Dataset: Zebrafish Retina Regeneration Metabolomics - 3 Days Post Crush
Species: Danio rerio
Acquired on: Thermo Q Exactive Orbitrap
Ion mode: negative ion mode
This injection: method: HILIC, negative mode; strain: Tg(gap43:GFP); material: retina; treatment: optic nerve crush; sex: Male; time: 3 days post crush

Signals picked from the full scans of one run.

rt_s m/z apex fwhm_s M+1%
575 156.998 1.4e5 9 -
575 211.931 7.3e4 13 -
576 328.028 3.5e5 58 -
576 99.008 7.4e4 8 -
577 140.011 8.3e5 26 -
579 338.990 1.8e5 76 -
580 137.035 1.1e5 199 -
580 222.015 1.0e5 50 -
583 240.970 1.7e5 79 -
584 136.107 7.4e5 6 -
584 154.058 9.4e4 66 -
584 116.024 7.4e4 274 -
584 94.004 7.1e4 243 -
584 244.966 6.7e4 71 -
587 331.115 7.7e4 54 -
588 135.029 3.8e5 19 -
588 155.059 1.3e5 73 -
588 85.003 8.4e4 209 -
588 99.008 8.2e4 12 -
590 136.107 7.0e5 6 -
591 242.967 9.2e4 76 -
591 99.008 7.9e4 6 -
592 202.987 2.9e5 86 -
592 220.996 1.8e5 17 -
592 374.993 1.6e5 9 -
592 254.959 1.1e5 10 -
593 299.007 4.5e5 85 7
593 312.052 1.2e5 52 -
594 392.966 8.2e4 16 -
595 136.107 7.6e5 15 -
597 271.002 2.1e5 82 -
598 99.008 7.6e4 10 -
599 140.011 6.0e5 21 -
602 104.024 2.5e5 40 -
602 236.977 2.5e5 195 -
605 144.056 7.1e4 231 -
605 239.040 6.7e4 97 -
608 91.029 3.0e5 19 -
610 236.066 3.8e5 105 -
611 135.029 2.6e5 43 -
